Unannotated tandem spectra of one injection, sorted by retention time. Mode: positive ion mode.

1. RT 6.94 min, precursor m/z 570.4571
ions = [(117.090, 24), (125.135, 26), (133.083, 23), (149.096, 24), (181.118, 23), (240.231, 22), (259.176, 25), (265.163, 34), (283.177, 22), (283.264, 24), (288.928, 32), (291.162, 25), (350.897, 22), (371.224, 37), (436.410, 22), (487.363, 41), (553.438, 100), (570.455, 60)]

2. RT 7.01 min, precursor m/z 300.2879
ions = [(95.090, 30), (107.081, 38), (111.117, 37), (169.007, 41), (193.158, 29), (205.118, 38), (235.232, 33), (239.243, 32), (246.243, 31), (250.157, 38), (265.140, 17), (282.273, 32), (283.262, 21), (285.270, 46), (300.284, 100)]

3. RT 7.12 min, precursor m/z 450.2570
ions = [(99.044, 8), (145.110, 7), (192.211, 7), (210.188, 9), (279.813, 7), (340.709, 8), (350.357, 8), (353.220, 7), (369.296, 100), (370.298, 40), (371.306, 10), (373.303, 7), (384.232, 7), (385.207, 8), (387.293, 7), (435.346, 6), (439.805, 8), (450.251, 12)]

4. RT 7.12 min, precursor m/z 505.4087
ions = [(133.101, 27), (145.122, 100), (177.121, 25), (205.164, 27), (213.185, 27), (249.193, 34), (267.271, 23), (279.690, 27), (282.911, 30), (285.219, 25), (287.183, 24), (349.736, 24), (441.227, 24), (447.320, 23), (464.754, 27), (465.214, 40), (503.322, 27), (503.355, 23)]

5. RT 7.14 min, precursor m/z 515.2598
ions = [(102.070, 6), (109.100, 5), (133.088, 7), (178.115, 6), (235.015, 6), (235.079, 5), (282.837, 5), (312.306, 5), (349.260, 5), (368.296, 5), (389.272, 6), (401.199, 6), (435.218, 5), (435.294, 8), (436.371, 7), (463.756, 7), (513.361, 7), (515.259, 100)]

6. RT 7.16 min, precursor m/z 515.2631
ions = [(89.063, 9), (90.062, 10), (140.068, 8), (173.073, 8), (197.224, 9), (201.013, 10), (268.983, 8), (281.248, 12), (364.237, 12), (435.114, 8), (435.327, 10), (435.373, 37), (436.364, 13), (436.395, 10), (453.327, 9), (512.352, 8), (513.336, 9), (515.262, 100)]

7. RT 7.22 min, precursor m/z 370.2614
ions = [(101.058, 69), (105.034, 57), (127.145, 54), (142.932, 59), (158.996, 47), (183.052, 38), (195.014, 48), (269.267, 45), (273.285, 98), (277.090, 45), (285.096, 56), (285.119, 53), (290.310, 44), (323.217, 43), (345.179, 46), (348.147, 51), (368.249, 100), (370.262, 84)]

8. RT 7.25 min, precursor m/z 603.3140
ions = [(108.880, 2), (133.085, 4), (199.138, 2), (216.062, 3), (239.087, 6), (253.185, 2), (265.107, 4), (287.167, 3), (311.293, 3), (327.208, 3), (483.369, 5), (484.368, 4), (500.371, 2), (523.417, 6), (523.832, 2), (525.449, 2), (601.358, 2), (603.313, 100)]

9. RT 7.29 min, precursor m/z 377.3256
ions = [(89.056, 53), (119.088, 51), (133.089, 41), (151.090, 46), (177.113, 47), (178.110, 78), (181.059, 36), (183.208, 27), (195.121, 100), (216.996, 30), (227.150, 41), (256.228, 27), (282.236, 31), (332.105, 41), (358.983, 30), (359.247, 31), (361.201, 29), (371.079, 26)]

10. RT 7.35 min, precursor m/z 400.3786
ions = [(135.116, 21), (149.023, 92), (196.081, 20), (241.111, 26), (266.075, 20), (267.089, 17), (268.084, 18), (269.101, 22), (278.784, 27), (283.165, 20), (296.137, 18), (311.290, 100), (314.143, 20), (359.276, 21), (365.236, 18), (398.236, 53), (398.356, 17), (398.385, 28)]

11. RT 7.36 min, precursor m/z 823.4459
ions = [(193.080, 15), (203.150, 18), (235.205, 15), (334.314, 15), (413.212, 16), (441.235, 19), (659.457, 16), (685.344, 16), (691.365, 15), (703.491, 16), (711.288, 17), (721.511, 19), (722.506, 37), (723.509, 25), (724.490, 15), (813.126, 15), (815.094, 15), (823.444, 100)]

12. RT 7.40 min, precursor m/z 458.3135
ions = [(89.063, 47), (141.176, 48), (151.095, 96), (235.034, 35), (239.154, 44), (249.165, 40), (269.221, 44), (295.234, 35), (308.234, 34), (311.197, 36), (333.279, 39), (351.206, 46), (361.335, 100), (364.339, 38), (443.163, 36), (444.202, 38), (449.315, 37), (452.172, 58)]

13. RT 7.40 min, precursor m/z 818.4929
ions = [(163.143, 33), (199.087, 32), (226.982, 30), (230.153, 29), (317.176, 39), (339.294, 31), (441.215, 30), (481.317, 32), (485.232, 48), (487.244, 29), (490.903, 32), (620.463, 34), (719.279, 30), (721.497, 100), (723.521, 31), (735.491, 30), (806.056, 41), (816.196, 41)]

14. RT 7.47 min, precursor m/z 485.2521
ions = [(133.083, 9), (135.081, 12), (142.939, 10), (155.023, 8), (189.159, 11), (195.122, 9), (209.008, 9), (217.189, 9), (245.136, 8), (260.143, 10), (283.259, 8), (302.357, 12), (385.328, 8), (406.348, 8), (410.784, 8), (446.328, 8), (483.343, 12), (485.249, 100)]

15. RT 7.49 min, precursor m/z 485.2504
ions = [(103.074, 11), (142.941, 10), (195.122, 11), (236.841, 10), (243.155, 13), (244.135, 10), (300.197, 11), (329.234, 11), (341.072, 12), (347.071, 10), (388.002, 9), (405.303, 10), (406.378, 10), (470.359, 10), (482.351, 11), (483.336, 14), (483.430, 12), (485.249, 100)]

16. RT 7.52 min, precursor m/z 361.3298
ions = [(93.071, 26), (133.083, 28), (151.094, 33), (153.091, 41), (163.078, 100), (164.111, 31), (176.144, 33), (179.095, 35), (206.104, 29), (226.961, 31), (250.089, 51), (251.090, 62), (255.210, 33), (343.216, 28), (344.270, 28), (344.949, 30), (359.186, 36), (361.325, 76)]

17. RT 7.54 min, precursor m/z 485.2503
ions = [(89.057, 9), (113.095, 8), (133.083, 18), (142.938, 8), (177.113, 9), (181.077, 8), (195.126, 7), (221.150, 8), (230.149, 9), (281.869, 8), (329.216, 10), (369.269, 7), (384.332, 8), (405.355, 14), (406.359, 13), (447.391, 7), (469.366, 7), (485.250, 100)]

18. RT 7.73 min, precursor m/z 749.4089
ions = [(133.090, 5), (159.119, 6), (162.124, 6), (284.123, 5), (287.187, 6), (311.288, 7), (418.215, 7), (438.218, 7), (477.122, 7), (629.458, 17), (630.456, 12), (648.469, 14), (649.470, 12), (669.503, 5), (670.517, 10), (745.516, 6), (746.993, 5), (749.412, 100)]

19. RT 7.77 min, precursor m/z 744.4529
ions = [(117.089, 7), (125.096, 9), (149.021, 9), (185.134, 8), (214.176, 11), (245.087, 10), (258.940, 8), (275.845, 8), (283.259, 8), (309.136, 8), (311.296, 9), (329.170, 8), (625.560, 7), (646.500, 8), (647.472, 100), (648.471, 39), (649.467, 17), (683.837, 8)]

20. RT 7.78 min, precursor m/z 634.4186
ions = [(89.059, 29), (135.003, 35), (177.118, 30), (253.223, 32), (277.180, 37), (282.247, 30), (283.258, 28), (307.206, 33), (307.264, 54), (337.113, 35), (341.290, 28), (384.826, 29), (537.441, 29), (537.521, 29), (539.445, 29), (541.460, 28), (554.458, 100), (555.465, 60)]

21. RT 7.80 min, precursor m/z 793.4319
ions = [(109.065, 9), (177.122, 12), (265.167, 12), (283.116, 9), (295.067, 9), (339.225, 9), (351.270, 10), (354.320, 11), (371.256, 11), (673.494, 13), (674.490, 9), (691.536, 11), (692.504, 18), (693.513, 12), (726.287, 12), (789.298, 10), (791.537, 9), (793.431, 100)]

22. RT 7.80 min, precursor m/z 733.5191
ions = [(108.081, 42), (122.165, 42), (124.080, 43), (133.084, 100), (166.092, 43), (177.110, 77), (238.169, 32), (251.197, 45), (292.188, 33), (363.794, 37), (388.277, 33), (406.280, 35), (590.095, 35), (700.520, 33), (717.485, 32), (725.997, 34), (730.576, 65), (731.576, 45)]

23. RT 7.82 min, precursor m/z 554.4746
ions = [(175.983, 28), (184.054, 37), (199.128, 49), (205.113, 29), (226.225, 27), (269.215, 27), (295.159, 35), (297.263, 28), (312.292, 38), (330.267, 34), (396.293, 29), (435.796, 28), (493.373, 32), (498.379, 45), (506.986, 27), (528.502, 29), (549.682, 29), (554.472, 100)]

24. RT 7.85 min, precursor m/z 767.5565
ions = [(119.090, 8), (129.091, 8), (156.174, 7), (311.310, 7), (345.208, 7), (348.800, 8), (387.255, 10), (395.276, 100), (395.350, 7), (396.279, 30), (397.280, 11), (398.290, 9), (585.458, 7), (598.925, 7), (639.870, 7), (699.389, 7), (732.423, 7), (765.536, 7)]

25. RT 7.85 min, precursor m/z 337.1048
ions = [(89.057, 22), (109.063, 41), (125.093, 36), (126.114, 34), (153.120, 36), (163.121, 30), (237.252, 33), (247.011, 44), (303.724, 29), (313.206, 13), (317.195, 29), (319.294, 22), (320.286, 29), (321.194, 30), (322.313, 13), (331.211, 9), (335.257, 21), (337.105, 100)]

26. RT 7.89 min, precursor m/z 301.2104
ions = [(139.115, 15), (148.102, 7), (159.111, 11), (177.114, 17), (220.872, 11), (225.207, 10), (240.123, 11), (257.237, 12), (258.250, 12), (259.205, 7), (259.250, 14), (262.808, 18), (276.268, 17), (277.260, 12), (279.933, 6), (301.213, 100)]

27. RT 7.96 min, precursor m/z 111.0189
ions = [(88.004, 21), (99.509, 45), (99.525, 37), (100.509, 51), (108.518, 100), (111.017, 55)]

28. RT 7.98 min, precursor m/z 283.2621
ions = [(97.103, 52), (99.081, 51), (107.084, 69), (121.106, 54), (123.116, 50), (125.093, 100), (127.001, 46), (135.115, 78), (139.106, 55), (153.122, 53), (167.139, 76), (199.203, 46), (241.209, 49), (246.880, 47), (247.244, 84), (265.252, 62), (266.261, 54), (271.955, 48)]

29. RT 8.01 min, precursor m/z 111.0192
ions = [(98.004, 63), (109.020, 100)]

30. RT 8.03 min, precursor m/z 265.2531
ions = [(101.010, 50), (107.079, 61), (107.965, 92), (111.117, 77), (135.116, 91), (153.128, 80), (163.146, 100), (177.167, 100), (206.133, 79), (231.098, 64), (247.242, 85)]

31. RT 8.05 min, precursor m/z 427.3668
ions = [(107.085, 52), (109.098, 91), (110.095, 87), (121.097, 51), (123.113, 61), (134.108, 53), (153.133, 62), (161.129, 54), (165.076, 62), (180.020, 55), (214.170, 62), (241.024, 50), (296.680, 60), (311.295, 80), (367.337, 99), (424.384, 49), (425.314, 64), (427.366, 100)]

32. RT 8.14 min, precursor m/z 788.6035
ions = [(133.085, 38), (175.101, 22), (177.108, 20), (221.134, 44), (229.087, 26), (242.947, 24), (247.117, 20), (251.177, 22), (341.304, 24), (357.324, 21), (399.994, 25), (415.297, 24), (447.303, 22), (542.403, 22), (736.889, 19), (771.581, 22), (786.546, 20), (788.605, 100)]

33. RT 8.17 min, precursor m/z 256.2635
ions = [(89.057, 38), (95.101, 35), (110.101, 38), (173.052, 18), (175.973, 49), (181.075, 9), (182.096, 30), (218.885, 31), (233.899, 64), (238.079, 19), (239.176, 9), (256.266, 100)]

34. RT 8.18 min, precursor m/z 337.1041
ions = [(105.915, 54), (133.968, 41), (137.134, 49), (151.095, 39), (156.989, 48), (217.154, 45), (229.996, 35), (241.867, 5), (296.174, 55), (311.144, 32), (318.307, 33), (319.294, 44), (335.216, 38), (337.105, 100)]

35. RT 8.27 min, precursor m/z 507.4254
ions = [(90.060, 32), (133.085, 72), (133.118, 49), (149.130, 35), (177.114, 74), (199.094, 34), (254.246, 29), (283.173, 34), (292.154, 29), (311.261, 39), (381.332, 39), (391.028, 38), (396.301, 31), (401.220, 29), (450.336, 30), (463.406, 47), (505.345, 32), (507.419, 100)]

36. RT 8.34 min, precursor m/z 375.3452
ions = [(87.046, 41), (89.060, 53), (90.977, 36), (99.113, 29), (107.071, 43), (111.119, 48), (115.040, 34), (127.154, 25), (135.977, 17), (151.098, 100), (157.121, 41), (158.963, 30), (169.201, 28), (181.005, 36), (185.115, 24), (206.910, 25), (331.170, 22), (361.295, 26)]

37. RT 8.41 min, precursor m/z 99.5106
ions = [(79.995, 100), (89.007, 76), (97.010, 95), (98.010, 100)]

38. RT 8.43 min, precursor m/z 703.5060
ions = [(89.059, 29), (107.969, 19), (120.992, 19), (124.079, 17), (133.084, 35), (166.089, 17), (253.296, 20), (255.225, 30), (261.219, 18), (349.272, 17), (467.356, 19), (485.295, 17), (642.886, 17), (694.983, 38), (695.489, 44), (700.267, 19), (701.446, 21), (703.503, 100)]

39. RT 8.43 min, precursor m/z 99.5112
ions = [(84.051, 44), (88.002, 82), (97.011, 100), (98.004, 74)]

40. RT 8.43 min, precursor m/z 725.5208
ions = [(115.111, 28), (133.086, 36), (146.092, 32), (166.089, 39), (181.115, 29), (216.931, 42), (233.179, 26), (275.158, 43), (286.063, 29), (354.231, 33), (376.942, 29), (388.246, 26), (408.270, 28), (467.317, 34), (539.403, 27), (685.402, 30), (717.020, 30), (725.525, 100)]

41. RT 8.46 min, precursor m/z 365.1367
ions = [(156.144, 24), (163.896, 16), (167.919, 27), (214.989, 27), (236.934, 4), (240.222, 33), (249.190, 13), (251.215, 18), (294.173, 32), (298.855, 32), (321.244, 20), (363.172, 26), (363.210, 34), (363.284, 32), (365.135, 100)]

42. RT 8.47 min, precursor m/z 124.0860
ions = [(122.961, 23), (123.096, 22), (123.969, 23), (124.035, 27), (124.085, 100)]

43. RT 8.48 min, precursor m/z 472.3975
ions = [(120.095, 45), (121.009, 29), (148.119, 42), (162.907, 27), (184.888, 59), (188.125, 100), (206.138, 58), (261.219, 43), (295.100, 37), (315.229, 30), (317.311, 34), (342.771, 54), (369.790, 30), (401.247, 28), (416.294, 58), (466.805, 32), (470.204, 32), (472.405, 77)]

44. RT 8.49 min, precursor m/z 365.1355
ions = [(103.071, 18), (172.141, 13), (226.010, 12), (249.162, 34), (298.755, 20), (332.268, 27), (339.236, 21), (347.324, 22), (360.019, 9), (363.282, 28), (365.136, 100)]

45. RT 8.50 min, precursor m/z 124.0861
ions = [(94.577, 9), (124.088, 100)]

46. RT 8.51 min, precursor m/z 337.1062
ions = [(151.100, 7), (177.045, 16), (180.137, 19), (184.891, 14), (226.875, 15), (235.839, 13), (289.168, 16), (295.008, 14), (337.102, 100)]

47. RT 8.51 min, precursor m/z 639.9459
ions = [(89.057, 100), (124.088, 75), (170.995, 64), (177.112, 92), (282.196, 62), (283.264, 85), (284.269, 59), (303.755, 63), (305.038, 63), (309.281, 88), (311.292, 76), (323.260, 65), (629.488, 79), (630.441, 68), (636.595, 94), (637.599, 68), (637.986, 94), (639.938, 72)]

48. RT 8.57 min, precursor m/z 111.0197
ions = [(74.939, 58), (88.008, 52), (88.021, 58), (97.008, 43), (97.871, 50), (98.961, 29), (99.003, 51), (100.010, 50), (100.026, 61), (102.134, 9), (106.009, 55), (107.007, 51), (111.018, 100)]

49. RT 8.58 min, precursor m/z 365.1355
ions = [(80.946, 29), (101.060, 40), (165.926, 40), (195.125, 25), (221.869, 45), (226.944, 43), (238.850, 20), (269.147, 30), (295.088, 28), (320.859, 46), (321.832, 19), (347.013, 49), (347.308, 48), (350.321, 24), (365.137, 100)]

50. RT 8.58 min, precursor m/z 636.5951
ions = [(107.083, 22), (111.115, 24), (228.125, 21), (262.104, 28), (283.262, 100), (284.266, 21), (309.276, 34), (310.073, 19), (310.287, 18), (311.307, 45), (370.697, 22), (391.327, 19), (417.310, 19), (621.505, 26), (622.427, 25), (634.276, 22), (634.452, 24), (636.597, 54)]

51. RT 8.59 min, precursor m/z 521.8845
ions = [(81.030, 36), (115.110, 53), (173.154, 100), (188.100, 38), (212.176, 40), (214.159, 46), (215.158, 33), (243.174, 69), (261.711, 35), (270.224, 45), (272.202, 36), (315.289, 37), (387.271, 43), (422.356, 34), (511.397, 38), (513.367, 52), (513.898, 44), (521.888, 37)]

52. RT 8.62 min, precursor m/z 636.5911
ions = [(154.096, 22), (158.966, 18), (226.946, 19), (243.151, 20), (281.247, 21), (283.263, 82), (284.268, 30), (285.260, 18), (293.954, 29), (309.277, 100), (310.282, 29), (311.277, 18), (324.866, 17), (393.350, 20), (398.825, 28), (588.901, 17), (599.450, 18), (636.588, 58)]

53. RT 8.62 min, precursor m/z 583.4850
ions = [(90.975, 20), (140.071, 20), (161.075, 15), (184.892, 40), (195.141, 25), (211.068, 18), (221.138, 20), (242.173, 20), (271.152, 23), (273.156, 21), (283.175, 16), (284.830, 16), (292.857, 19), (389.166, 16), (407.767, 16), (569.487, 19), (581.500, 16), (583.485, 100)]

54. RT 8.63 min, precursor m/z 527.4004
ions = [(89.057, 64), (133.083, 49), (177.108, 100), (188.110, 56), (191.187, 50), (210.111, 49), (226.949, 56), (253.286, 55), (317.123, 50), (339.266, 54), (355.271, 69), (383.328, 59), (509.418, 48), (510.846, 47), (518.919, 57), (521.868, 58), (524.866, 56), (525.363, 60)]

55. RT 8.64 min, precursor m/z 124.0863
ions = [(123.092, 15), (124.085, 100)]

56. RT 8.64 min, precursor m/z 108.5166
ions = [(99.511, 100), (108.515, 48)]

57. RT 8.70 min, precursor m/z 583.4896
ions = [(177.114, 21), (179.178, 15), (197.229, 15), (255.239, 19), (281.242, 14), (283.266, 19), (353.037, 16), (363.994, 15), (398.317, 17), (446.958, 17), (474.317, 17), (478.852, 17), (518.341, 15), (551.491, 15), (563.903, 15), (567.506, 18), (580.341, 18), (583.486, 100)]

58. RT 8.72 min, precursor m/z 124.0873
ions = [(90.871, 2), (119.960, 17), (124.085, 100)]

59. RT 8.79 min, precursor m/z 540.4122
ions = [(80.949, 50), (115.110, 55), (117.091, 100), (133.087, 52), (173.167, 48), (175.132, 52), (184.893, 44), (208.908, 46), (211.184, 69), (214.149, 49), (219.209, 60), (243.173, 44), (298.735, 58), (310.895, 41), (401.812, 43), (416.919, 43), (523.400, 43), (534.312, 42)]

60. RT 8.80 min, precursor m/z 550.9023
ions = [(115.112, 100), (117.093, 74), (173.154, 79), (174.163, 50), (186.131, 36), (212.182, 36), (214.153, 92), (231.193, 99), (233.172, 63), (243.174, 36), (272.191, 39), (272.703, 38), (289.231, 48), (505.326, 51), (529.480, 37), (535.459, 50), (540.418, 46), (548.457, 50)]

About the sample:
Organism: Homo sapiens
MS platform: maXis
Study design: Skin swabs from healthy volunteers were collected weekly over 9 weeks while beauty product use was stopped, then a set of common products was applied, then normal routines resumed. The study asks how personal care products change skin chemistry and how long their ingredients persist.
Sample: time: week 9; clinical group: healthy; method: C18 positive ESI, maXis Q-TOF; material: skin swab, Arm; treatment: personal products resumed
Data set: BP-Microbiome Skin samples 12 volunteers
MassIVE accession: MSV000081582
